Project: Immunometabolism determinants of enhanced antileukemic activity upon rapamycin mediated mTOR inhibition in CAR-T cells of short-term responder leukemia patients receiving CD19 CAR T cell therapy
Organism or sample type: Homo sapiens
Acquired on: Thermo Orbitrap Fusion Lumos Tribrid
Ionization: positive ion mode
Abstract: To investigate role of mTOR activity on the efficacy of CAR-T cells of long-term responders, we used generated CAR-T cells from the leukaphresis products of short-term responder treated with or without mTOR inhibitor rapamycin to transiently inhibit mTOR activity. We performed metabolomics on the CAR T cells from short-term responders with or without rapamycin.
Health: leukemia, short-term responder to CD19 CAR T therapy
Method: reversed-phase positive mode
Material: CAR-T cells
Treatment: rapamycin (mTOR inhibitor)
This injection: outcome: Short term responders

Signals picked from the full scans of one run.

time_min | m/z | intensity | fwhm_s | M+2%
14.90 | 297.2062 | 4.1e5 | 7 | -
14.90 | 359.1678 | 4.0e5 | 6 | -
14.90 | 192.1020 | 4.0e5 | 9 | -
14.90 | 395.2429 | 3.8e5 | 4 | -
14.90 | 387.2376 | 3.6e5 | 3 | -
14.90 | 458.2751 | 3.6e5 | 9 | -
14.90 | 403.2325 | 1.2e6 | 5 | -
14.90 | 113.0167 | 6.7e5 | 48 | -
14.90 | 443.2633 | 5.6e5 | 19 | -
14.90 | 477.2305 | 4.8e5 | 13 | -
14.90 | 453.2483 | 4.8e5 | 3 | -
14.90 | 504.3170 | 4.6e5 | 5 | -
14.90 | 289.1650 | 4.2e5 | 9 | -
14.90 | 446.3113 | 4.0e5 | 5 | -
14.91 | 776.5730 | 9.6e5 | 5 | -
14.91 | 513.2672 | 6.7e5 | 22 | -
14.91 | 248.0589 | 6.6e5 | 8 | -
14.91 | 417.2101 | 6.5e5 | 63 | -
14.91 | 534.3277 | 5.8e5 | 20 | -
14.91 | 363.2192 | 5.5e5 | 11 | -
14.91 | 467.3007 | 4.9e5 | 28 | -
14.91 | 365.1572 | 4.9e5 | 5 | -
14.91 | 343.2113 | 4.6e5 | 2 | -
14.91 | 533.2568 | 4.2e5 | 23 | -
14.91 | 363.2894 | 3.8e5 | 6 | -
14.92 | 521.1181 | 1.5e6 | 5 | -
14.92 | 679.4481 | 1.5e6 | 15 | -
14.92 | 223.0638 | 1.1e6 | 9 | -
14.92 | 223.9886 | 7.8e5 | 123 | -
14.92 | 299.0619 | 7.8e5 | 6 | -
14.92 | 430.2439 | 5.4e5 | 6 | -
14.92 | 423.2750 | 5.3e5 | 17 | -
14.92 | 309.2791 | 5.0e5 | 7 | -
14.92 | 1072.3068 | 4.6e5 | 5 | -
14.92 | 463.3054 | 3.6e5 | 4 | -
14.92 | 506.3322 | 3.6e5 | 9 | -
14.92 | 411.2748 | 3.5e5 | 4 | -
14.93 | 165.1274 | 4.7e5 | 5 | -
14.93 | 393.2294 | 4.7e5 | 5 | -
14.93 | 207.0175 | 3.9e5 | 9 | -
14.94 | 556.1553 | 1.5e6 | 4 | -
14.94 | 732.5479 | 1.3e6 | 6 | -
14.94 | 481.2790 | 5.1e5 | 15 | -
14.94 | 550.3222 | 4.8e5 | 7 | -
14.94 | 446.2393 | 4.6e5 | 5 | -
14.94 | 536.3069 | 4.5e5 | 5 | -
14.94 | 815.6945 | 4.5e5 | 4 | -
14.94 | 500.3954 | 3.9e5 | 5 | -
14.94 | 155.0703 | 3.9e5 | 7 | -
14.95 | 680.4506 | 5.5e5 | 16 | -
14.96 | 706.4529 | 9.3e5 | 2 | -
14.96 | 696.4747 | 6.4e5 | 16 | -
14.96 | 137.1325 | 6.3e5 | 97 | -
14.96 | 1000.2860 | 5.6e5 | 3 | -
14.96 | 359.2061 | 4.8e5 | 4 | -
14.96 | 335.2215 | 4.7e5 | 6 | -
14.96 | 475.3401 | 4.7e5 | 12 | -
14.96 | 493.3507 | 4.3e5 | 5 | -
14.96 | 485.2362 | 4.1e5 | 3 | -
14.96 | 456.2804 | 4.1e5 | 5 | -
14.96 | 276.1442 | 3.1e5 | 4 | -
14.97 | 407.3155 | 6.2e5 | 8 | -
14.97 | 199.0965 | 4.1e5 | 6 | -
14.97 | 850.2510 | 3.4e5 | 5 | -
14.98 | 498.4155 | 5.8e5 | 8 | -
14.98 | 105.9536 | 5.4e5 | 38 | -
14.98 | 544.4208 | 5.3e5 | 9 | -
14.98 | 393.2998 | 5.3e5 | 3 | -
14.99 | 423.2371 | 6.4e5 | 22 | -
14.99 | 480.2805 | 5.9e5 | 27 | -
14.99 | 453.3575 | 5.6e5 | 15 | -
14.99 | 486.3790 | 5.5e5 | 20 | -
14.99 | 111.0440 | 4.9e5 | 6 | -
14.99 | 536.3431 | 3.7e5 | 6 | -
15.00 | 444.2957 | 5.5e5 | 16 | -
15.00 | 295.1156 | 5.4e5 | 32 | -
15.00 | 277.1797 | 5.2e5 | 23 | -
15.00 | 372.2381 | 4.8e5 | 8 | -
15.00 | 450.3061 | 4.5e5 | 7 | -
15.00 | 445.2414 | 4.3e5 | 9 | -
15.00 | 453.2472 | 3.9e5 | 6 | -
15.01 | 239.1490 | 7.8e5 | 9 | -
15.01 | 345.1522 | 7.5e5 | 103 | -
15.01 | 439.2706 | 6.9e5 | 23 | -
15.01 | 427.1941 | 5.7e5 | 9 | -
15.01 | 453.2097 | 5.5e5 | 184 | -
15.01 | 330.1608 | 5.3e5 | 27 | -
15.01 | 481.2415 | 5.2e5 | 6 | -
15.01 | 336.2381 | 5.1e5 | 8 | -
15.01 | 137.0596 | 4.8e5 | 3 | -
15.01 | 158.1539 | 4.8e5 | 8 | -
15.01 | 313.2375 | 4.7e5 | 17 | -
15.01 | 423.1993 | 4.5e5 | 6 | -
15.01 | 773.5524 | 4.5e5 | 15 | -
15.01 | 488.3948 | 4.5e5 | 7 | -
15.01 | 267.2319 | 4.0e5 | 5 | -
15.01 | 395.1677 | 3.6e5 | 3 | -
15.01 | 191.1431 | 3.6e5 | 7 | -
15.02 | 167.0703 | 4.5e5 | 8 | -
15.02 | 328.2118 | 3.9e5 | 4 | -
15.02 | 575.3038 | 3.9e5 | 12 | -
15.03 | 442.3893 | 6.3e5 | 17 | -
15.03 | 315.1802 | 6.0e5 | 44 | -
15.03 | 363.3109 | 5.3e5 | 3 | -
15.03 | 437.2556 | 4.8e5 | 5 | -
15.03 | 225.1487 | 4.7e5 | 20 | -
15.03 | 229.1435 | 4.2e5 | 4 | -
15.04 | 414.3580 | 1.1e6 | 10 | -
15.04 | 395.3158 | 7.5e5 | 25 | -
15.04 | 221.1173 | 6.5e5 | 25 | -
15.04 | 185.1172 | 5.2e5 | 14 | -
15.04 | 488.3584 | 4.5e5 | 4 | -
15.04 | 495.2574 | 4.3e5 | 8 | -
15.04 | 267.1210 | 4.2e5 | 6 | -
15.04 | 532.3120 | 4.2e5 | 6 | -
15.04 | 530.4051 | 4.1e5 | 8 | -
15.05 | 397.3314 | 1.8e6 | 12 | -
15.05 | 801.5832 | 1.1e6 | 54 | -
15.05 | 419.3145 | 9.3e5 | 14 | -
15.05 | 336.3111 | 7.9e5 | 6 | -
15.05 | 337.2025 | 6.7e5 | 20 | -
15.05 | 464.2490 | 5.6e5 | 8 | -
15.05 | 481.2793 | 5.4e5 | 5 | -
15.05 | 113.0167 | 4.9e5 | 4 | -
15.05 | 265.2163 | 4.7e5 | 20 | -
15.05 | 361.3102 | 4.4e5 | 9 | -
15.05 | 483.2954 | 4.4e5 | 6 | -
15.05 | 297.2064 | 4.2e5 | 5 | -
15.06 | 654.3320 | 1.0e6 | 4 | -
15.06 | 502.3168 | 9.2e5 | 4 | -
15.06 | 161.1325 | 5.3e5 | 91 | -
15.06 | 455.2655 | 5.2e5 | 6 | -
15.06 | 492.3170 | 3.8e5 | 3 | -
15.07 | 485.2899 | 1.5e6 | 3 | -
15.07 | 649.4015 | 1.2e6 | 14 | -
15.07 | 530.3481 | 9.7e5 | 2 | -
15.07 | 214.2529 | 4.8e5 | 18 | -
15.07 | 289.1649 | 4.0e5 | 5 | -
15.08 | 323.2945 | 6.1e5 | 13 | -
15.08 | 194.1175 | 5.6e5 | 6 | -
15.08 | 463.3408 | 5.2e5 | 29 | -
15.08 | 504.3177 | 4.9e5 | 9 | -
15.08 | 531.4070 | 4.7e5 | 11 | -
15.08 | 436.2906 | 3.7e5 | 6 | -
15.09 | 428.3373 | 8.2e5 | 10 | -
15.09 | 386.2538 | 5.7e5 | 7 | -
15.09 | 478.2644 | 5.2e5 | 6 | -
15.09 | 363.2892 | 5.0e5 | 4 | -
15.09 | 544.4210 | 4.8e5 | 10 | -
15.09 | 405.3364 | 4.7e5 | 6 | -
15.09 | 379.2837 | 3.9e5 | 6 | -
15.10 | 409.3315 | 8.7e5 | 17 | -
15.10 | 251.0469 | 8.2e5 | 5 | -
15.10 | 243.1228 | 7.4e5 | 30 | -
15.10 | 181.0860 | 7.3e5 | 73 | -
15.10 | 357.1521 | 5.9e5 | 11 | -
15.10 | 307.1528 | 4.8e5 | 12 | -
15.10 | 372.2378 | 4.2e5 | 4 | -
15.10 | 153.1274 | 4.0e5 | 6 | -
15.10 | 271.1906 | 3.6e5 | 4 | -
15.11 | 565.5667 | 8.9e5 | 35 | -
15.12 | 400.3424 | 7.7e5 | 14 | -
15.12 | 514.4103 | 7.6e5 | 48 | -
15.12 | 824.5808 | 5.6e5 | 5 | -
15.12 | 299.1855 | 5.0e5 | 7 | -
15.12 | 420.2232 | 4.8e5 | 9 | -
15.12 | 459.2575 | 3.7e5 | 9 | -
15.13 | 376.1965 | 6.7e5 | 17 | -
15.13 | 470.2594 | 4.5e5 | 14 | -
15.13 | 155.0702 | 4.4e5 | 5 | -
15.13 | 366.2120 | 4.2e5 | 10 | -
15.14 | 351.3259 | 1.3e6 | 7 | -
15.14 | 440.3737 | 9.7e5 | 11 | -
15.14 | 336.3261 | 9.7e5 | 4 | -
15.14 | 423.3472 | 7.9e5 | 13 | -
15.14 | 528.4260 | 6.4e5 | 15 | -
15.14 | 437.3627 | 5.8e5 | 24 | -
15.14 | 421.3311 | 5.1e5 | 14 | -
15.14 | 374.2902 | 4.6e5 | 10 | -
15.14 | 453.2097 | 3.7e5 | 5 | -
15.16 | 391.3199 | 7.8e5 | 11 | -
15.16 | 456.3685 | 6.0e5 | 10 | -
15.16 | 522.3275 | 5.2e5 | 18 | -
15.16 | 287.1487 | 4.5e5 | 42 | -
15.17 | 171.1492 | 6.4e5 | 20 | -
15.17 | 333.3154 | 6.2e5 | 4 | -
15.17 | 423.2757 | 5.6e5 | 19 | -
15.17 | 137.0596 | 3.8e5 | 6 | -
15.18 | 363.3105 | 8.2e5 | 5 | -
15.18 | 225.1487 | 4.6e5 | 7 | -
15.18 | 512.3950 | 4.6e5 | 6 | -
15.18 | 167.0554 | 1.7e6 | 5 | -
15.18 | 224.0635 | 1.7e6 | 3 | -
15.18 | 485.1126 | 1.1e6 | 4 | -
15.18 | 336.3110 | 9.3e5 | 4 | -
15.18 | 319.2845 | 8.8e5 | 3 | -
15.18 | 225.0607 | 8.8e5 | 4 | -
15.18 | 508.1885 | 7.4e5 | 3 | -
15.18 | 225.0431 | 6.8e5 | 4 | -
15.18 | 309.2791 | 6.6e5 | 16 | -
